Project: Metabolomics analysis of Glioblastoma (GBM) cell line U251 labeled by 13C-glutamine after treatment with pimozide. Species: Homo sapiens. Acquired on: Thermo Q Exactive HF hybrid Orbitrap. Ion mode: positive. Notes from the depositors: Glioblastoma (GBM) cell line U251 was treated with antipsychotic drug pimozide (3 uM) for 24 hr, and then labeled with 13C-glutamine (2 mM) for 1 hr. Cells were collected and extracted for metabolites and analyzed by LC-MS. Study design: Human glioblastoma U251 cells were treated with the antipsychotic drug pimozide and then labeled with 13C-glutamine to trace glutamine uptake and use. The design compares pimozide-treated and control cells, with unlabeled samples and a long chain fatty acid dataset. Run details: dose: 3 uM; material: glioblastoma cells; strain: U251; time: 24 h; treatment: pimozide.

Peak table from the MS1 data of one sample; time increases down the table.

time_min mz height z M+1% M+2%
7.06 595.964 3.1e5 - - -
7.06 584.952 2.6e5 - - -
7.06 650.980 1.4e6 - - -
7.06 724.928 4.6e5 - - -
7.06 705.950 3.6e5 - - -
7.06 718.967 1.1e6 - - -
7.06 786.953 8.2e5 - - -
7.06 854.938 5.6e5 - - -
7.06 588.955 4.5e5 - - -
7.06 541.951 7.4e5 - - -
7.06 629.956 5.0e5 - - -
7.06 642.925 4.5e5 - - -
7.06 730.890 3.0e5 - - -
7.06 751.911 2.6e5 - - -
7.07 649.935 6.8e5 - - -
7.07 574.939 2.9e5 - - -
7.07 516.965 2.6e5 - - -
7.08 570.935 3.5e5 - - -
7.08 732.981 4.3e5 - - -
7.08 717.920 3.6e5 - - -
7.08 177.024 5.2e5 - - -
7.08 602.972 2.6e5 - - -
7.09 638.919 2.2e5 - - -
7.09 155.042 2.8e5 - - -
7.09 147.076 1.9e5 - - -
7.09 373.023 4.3e5 - - -
7.10 269.039 9.1e5 - - -
7.10 206.040 8.5e5 - - -
7.10 378.011 2.3e5 - - -
7.10 291.021 1.0e6 - - -
7.10 787.951 2.3e5 - - -
7.10 162.076 7.0e5 - - -
7.10 228.021 6.2e5 - - -
7.10 359.008 3.5e5 - - -
7.10 184.058 2.8e5 - - -
7.10 426.995 2.1e5 - - -
7.10 247.057 5.5e5 - - -
7.10 441.011 3.2e5 - - -
7.10 144.065 1.9e5 - - -
7.10 310.024 2.9e5 - - -
7.10 296.008 2.4e5 - - -
7.11 354.076 3.3e5 - - -
7.11 118.061 2.7e5 - - -
7.11 719.963 2.5e5 - - -
7.12 651.977 4.1e5 - - -
7.12 332.094 2.5e5 - - -
7.12 310.112 1.8e5 - - -
7.12 501.988 1.2e6 1 16 -
7.12 516.002 6.0e5 - - -
7.12 270.997 3.4e5 - - -
7.13 366.011 5.9e5 - - -
7.13 583.989 4.9e5 - - -
7.13 285.967 3.9e5 - - -
7.13 365.104 2.4e5 - - -
7.13 569.978 6.8e5 - - -
7.13 351.996 1.4e6 - - -
7.13 202.006 1.4e6 - - -
7.13 121.006 3.8e5 - - -
7.13 665.992 2.0e5 - - -
7.13 433.999 1.1e6 1 20 -
7.13 299.019 2.9e5 - - -
7.13 217.017 2.6e5 - - -
7.13 285.005 2.4e5 - - -
7.13 271.952 2.1e5 - - -
7.14 476.066 1.9e5 - - -
7.14 659.998 1.8e5 - - -
7.14 367.007 1.9e5 - - -
7.14 187.990 6.0e5 - - -
7.14 395.026 2.5e5 - - -
7.14 538.043 6.4e5 1 28 -
7.14 135.977 4.5e5 - - -
7.14 674.012 2.8e5 - - -
7.14 356.067 2.2e5 - - -
7.14 373.044 2.1e5 - - -
7.14 524.027 1.4e6 1 19 5
7.14 529.043 9.8e5 - - -
7.14 510.011 6.8e5 - - -
7.14 606.030 5.5e5 1 29 -
7.14 543.059 4.2e5 - - -
7.14 597.030 4.0e5 - - -
7.14 390.010 3.7e5 - - -
7.14 377.045 3.0e5 - - -
7.14 334.085 3.0e5 - - -
7.14 448.013 3.0e5 - - -
7.14 471.049 2.9e5 - - -
7.14 355.063 2.5e5 - - -
7.14 311.100 2.3e5 - - -
7.14 517.000 2.0e5 - - -
7.14 679.028 2.0e5 - - -
7.14 378.049 2.0e5 - - -
7.14 577.997 1.9e5 - - -
7.14 665.009 1.8e5 - - -
7.15 134.019 1.5e6 - - -
7.15 592.014 5.7e5 - - -
7.15 515.025 3.7e5 - - -
7.15 333.082 3.2e5 - - -
7.15 611.043 4.3e5 - - -
7.15 216.022 2.8e5 - - -
7.15 368.028 2.8e5 - - -
7.15 312.104 2.2e5 - - -
